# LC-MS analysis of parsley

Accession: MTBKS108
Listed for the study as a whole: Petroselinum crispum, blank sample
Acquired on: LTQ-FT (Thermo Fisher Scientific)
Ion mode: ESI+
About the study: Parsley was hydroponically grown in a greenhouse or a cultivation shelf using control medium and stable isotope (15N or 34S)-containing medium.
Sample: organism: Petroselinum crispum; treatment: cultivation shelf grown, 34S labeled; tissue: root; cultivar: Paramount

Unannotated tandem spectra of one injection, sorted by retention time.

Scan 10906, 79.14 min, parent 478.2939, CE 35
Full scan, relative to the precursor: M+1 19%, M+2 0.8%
# Strong, over 25%
460.2278, 337.3725
# Weak, up to 5%
450.4185, 263.2901

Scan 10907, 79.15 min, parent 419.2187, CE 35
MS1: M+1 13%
# Strong, over 25%
401.2835, 273.2671, 402.3047, 290.1518
# Medium, 5 to 25%
374.2579, 384.3521, 225.1237, 383.2978, 373.2321, 272.3265, 400.4099, 356.2697, 221.1142, 267.2077, 308.3105, 251.1491, 375.3206, 391.3062, 249.1762, 263.2165, 239.0810, 291.1995
# Weak, up to 5%
209.0849, 203.0732, 199.1116, 207.2335, 358.4123, 195.0389

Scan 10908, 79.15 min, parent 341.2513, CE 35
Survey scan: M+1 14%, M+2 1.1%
# Strong, over 25%
323.2738
# Medium, 5 to 25%
247.3007
# Weak, up to 5%
121.0611, 135.1199

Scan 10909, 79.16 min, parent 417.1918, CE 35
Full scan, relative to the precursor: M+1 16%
# Strong, over 25%
222.9719, 399.3751, 400.3648, 194.9911, 265.0884, 389.2992, 398.7472
# Medium, 5 to 25%
209.1689, 371.2823, 185.1217, 329.2244, 305.2261, 231.1311, 249.1004, 239.1148, 156.9944, 181.1328, 237.0598, 199.1676, 204.9698, 299.2777, 213.0381, 255.0923, 143.0895, 227.1305, 129.0023, 171.0751, 173.1111

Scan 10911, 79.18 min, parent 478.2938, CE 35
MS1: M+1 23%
# Strong, over 25%
460.3084, 337.2927
# Weak, up to 5%
263.2520, 417.2304

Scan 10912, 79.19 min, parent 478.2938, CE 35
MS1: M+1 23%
# Strong, over 25%
460.2487, 337.3298, 461.2845, 338.3895
# Medium, 5 to 25%
417.2152

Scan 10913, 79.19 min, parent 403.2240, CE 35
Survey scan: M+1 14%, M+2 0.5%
# Strong, over 25%
386.2241, 375.2498, 385.2575, 251.1552
# Medium, 5 to 25%
274.2328, 368.3278, 357.2172, 347.3460, 340.3672, 291.2174, 358.3841
# Weak, up to 5%
262.1947, 279.2708, 233.1287

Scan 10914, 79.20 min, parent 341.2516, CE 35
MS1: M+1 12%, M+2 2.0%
# Strong, over 25%
323.2477
# Weak, up to 5%
247.2732, 134.9996

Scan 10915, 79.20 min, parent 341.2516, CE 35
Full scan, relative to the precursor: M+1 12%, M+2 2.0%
# Strong, over 25%
325.1760

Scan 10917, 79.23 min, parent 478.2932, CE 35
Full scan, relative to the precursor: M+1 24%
# Strong, over 25%
460.2807, 337.3362, 461.3297
# Medium, 5 to 25%
338.3606
# Weak, up to 5%
417.1945, 263.2943

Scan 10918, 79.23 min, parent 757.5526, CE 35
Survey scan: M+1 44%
# Strong, over 25%
497.4965, 501.4380, 741.3057, 739.4935, 517.4297, 621.3908, 573.5654, 515.5245, 463.4196
# Medium, 5 to 25%
697.6901, 714.0561, 374.0427, 715.8391, 618.3718, 719.9749, 281.2557, 644.3435, 539.4687, 429.2151, 721.8770, 479.5693, 507.7231, 484.2755, 545.0727, 401.3875, 541.5037, 703.3433, 740.1539

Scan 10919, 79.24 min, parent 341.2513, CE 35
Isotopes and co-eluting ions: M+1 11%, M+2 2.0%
# Strong, over 25%
323.2598
# Medium, 5 to 25%
247.3102
# Weak, up to 5%
121.0328, 135.0596
